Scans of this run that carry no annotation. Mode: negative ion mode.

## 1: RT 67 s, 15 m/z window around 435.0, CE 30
Major [over 30%]: 146.9595 / 174.9552. Moderate [10 to 30%]: 70.8563 / 91.7556 / 97.7974 / 131.1717 / 134.6987 / 159.1973 / 344.1839 / 371.0799.

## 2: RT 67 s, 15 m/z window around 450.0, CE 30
Major [over 30%]: 146.9602 / 174.9555 / 344.8090. Moderate [10 to 30%]: 66.9795 / 70.0176 / 85.5193 / 113.4274 / 115.0323 / 132.2730 / 169.4312 / 176.6817 / 203.2450 / 325.5181 / 354.5670.

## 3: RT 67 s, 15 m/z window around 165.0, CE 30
Major [over 30%]: 160.8410 / 162.8380 / 164.8351. Moderate [10 to 30%]: 102.9873 / 130.9823 / 136.9311. Minor [up to 10%]: 68.9943 / 115.0751 / 126.8797 / 132.9797 / 138.9280 / 154.9463 / 158.8456 / 163.8390.

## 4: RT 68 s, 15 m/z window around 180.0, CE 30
Major [over 30%]: 118.9649 / 146.9599. Moderate [10 to 30%]: 90.9966 / 134.9866. Minor [up to 10%]: 138.9636 / 147.9636 / 150.9530 / 154.9462 / 174.9550 / 178.9767.

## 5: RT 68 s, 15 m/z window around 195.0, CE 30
Major [over 30%]: 150.9143 / 160.8410 / 162.8379. Moderate [10 to 30%]: 102.9472 / 154.9585 / 164.8350 / 168.9249 / 182.9529. Minor [up to 10%]: 61.9869 / 138.9637 / 139.1124 / 148.9831 / 153.9127 / 166.9098.

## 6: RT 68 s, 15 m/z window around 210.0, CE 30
Major [over 30%]: 180.9649. Moderate [10 to 30%]: 125.8720 / 138.9635 / 144.0081 / 152.9697 / 157.8617 / 159.8588 / 162.9542 / 162.9816 / 181.9661 / 182.9635 / 207.0110. Minor [up to 10%]: 118.9916 / 166.9585.

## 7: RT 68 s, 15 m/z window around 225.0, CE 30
Major [over 30%]: 138.9636 / 182.9538. Moderate [10 to 30%]: 154.9588 / 166.9587 / 167.1427 / 184.8756 / 184.9492 / 196.9417 / 198.9382 / 202.8865 / 210.9487. Minor [up to 10%]: 156.9545 / 178.9323 / 180.9556.

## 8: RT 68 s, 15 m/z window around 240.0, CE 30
Major [over 30%]: 150.9144 / 168.9249 / 180.9551 / 212.9154. Moderate [10 to 30%]: 87.0073 / 146.9841 / 151.9143 / 194.9045 / 194.9265 / 196.9238 / 212.9372 / 226.8774. Minor [up to 10%]: 146.9599 / 182.9520.

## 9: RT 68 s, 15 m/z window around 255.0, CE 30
Major [over 30%]: 138.9644 / 154.9591 / 182.9536 / 210.9040 / 210.9495 / 212.8994 / 214.9261 / 219.8448 / 221.8423 / 228.9590 / 238.9000 / 255.2323. Moderate [10 to 30%]: 166.9591 / 196.9553.

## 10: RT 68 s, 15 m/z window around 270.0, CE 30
Major [over 30%]: 138.9267 / 146.9600 / 174.9556 / 180.9543 / 226.9621. Moderate [10 to 30%]: 104.9831 / 130.9823 / 158.9775 / 164.9259 / 182.9537 / 182.9711 / 226.8772 / 244.9722 / 248.9240.

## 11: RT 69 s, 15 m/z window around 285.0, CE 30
Major [over 30%]: 120.9606 / 130.9824 / 146.9600 / 148.9557 / 174.9551 / 214.9263 / 216.9225 / 226.8771. Moderate [10 to 30%]: 102.9872 / 158.9775 / 228.9276 / 230.9230 / 234.9333 / 262.8982.

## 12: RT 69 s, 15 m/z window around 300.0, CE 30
Major [over 30%]: 146.9599 / 174.9550 / 214.9258. Moderate [10 to 30%]: 118.9646 / 260.9318 / 278.9430. Minor [up to 10%]: 136.9313 / 138.9279 / 147.9634 / 164.9262 / 216.9425 / 232.9371.

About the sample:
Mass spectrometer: Thermo Q Exactive Orbitrap
Preparation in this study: His6-tagged bait purified on Ni-NTA magnetic beads, size-exclusion cleanup, ligands released in 80% methanol; C18 reversed-phase LC, Q Exactive Orbitrap, positive and negative full MS 50-1000 m/z at 70,000 resolution.
This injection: run type: standard; material: small molecule standard mixes; method: negative ion mode, C18 reversed phase; chromatography: Reversed phase; Thermo Hypersil GOLD aQ C18 (100 x 2.1mm,1.9um); pulldowngroup: standards
Dataset: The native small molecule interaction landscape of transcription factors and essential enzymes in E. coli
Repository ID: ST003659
